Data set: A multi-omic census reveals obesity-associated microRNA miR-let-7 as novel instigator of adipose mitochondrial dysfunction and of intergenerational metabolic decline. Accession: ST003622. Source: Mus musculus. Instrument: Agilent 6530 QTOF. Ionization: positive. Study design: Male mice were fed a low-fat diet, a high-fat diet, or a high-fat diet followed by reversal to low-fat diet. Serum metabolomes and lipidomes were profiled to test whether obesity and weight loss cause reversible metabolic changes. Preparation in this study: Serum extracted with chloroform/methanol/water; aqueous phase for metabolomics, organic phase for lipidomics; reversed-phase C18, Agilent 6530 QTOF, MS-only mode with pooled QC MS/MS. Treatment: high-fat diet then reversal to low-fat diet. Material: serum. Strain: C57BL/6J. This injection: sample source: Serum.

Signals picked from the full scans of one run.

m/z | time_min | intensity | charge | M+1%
356.227 | 3.83 | 3.5e3 | - | -
542.254 | 3.83 | 1.6e3 | 1 | 27
272.168 | 3.83 | 1.5e3 | - | -
546.726 | 3.83 | 8.4e2 | - | -
200.144 | 3.83 | 7.9e2 | - | -
377.121 | 3.83 | 4.1e3 | - | -
378.205 | 3.83 | 7.5e2 | - | -
480.221 | 3.84 | 1.4e3 | - | -
207.112 | 3.84 | 9.6e2 | - | -
111.045 | 3.84 | 9.1e2 | - | -
328.159 | 3.84 | 7.4e2 | - | -
263.076 | 3.84 | 9.0e2 | - | -
229.104 | 3.85 | 1.5e3 | - | -
172.956 | 3.85 | 1.2e3 | - | -
159.004 | 3.85 | 1.1e3 | - | -
436.217 | 3.85 | 9.1e2 | - | -
199.993 | 3.85 | 7.7e2 | - | -
405.199 | 3.86 | 2.6e3 | - | -
90.508 | 3.86 | 2.2e3 | - | -
924.014 | 3.86 | 1.8e3 | - | -
84.960 | 3.86 | 1.6e3 | - | -
109.075 | 3.86 | 7.9e2 | - | -
140.068 | 3.86 | 3.9e3 | - | -
100.156 | 3.86 | 3.6e3 | - | -
145.048 | 3.86 | 1.5e3 | - | -
194.119 | 3.86 | 1.1e3 | - | -
219.124 | 3.86 | 7.6e2 | - | -
180.988 | 3.86 | 7.5e2 | - | -
106.086 | 3.87 | 2.5e3 | - | -
136.050 | 3.87 | 2.0e3 | - | -
122.964 | 3.87 | 1.9e3 | - | -
156.043 | 3.87 | 9.9e2 | - | -
419.313 | 3.87 | 8.0e2 | - | -
102.078 | 3.87 | 7.0e2 | - | -
368.095 | 3.87 | 1.6e3 | - | -
433.249 | 3.88 | 2.8e3 | - | -
183.987 | 3.88 | 7.5e2 | - | -
456.748 | 3.88 | 1.1e3 | - | -
254.137 | 3.89 | 3.8e3 | 1 | 20
301.128 | 3.89 | 1.6e3 | - | -
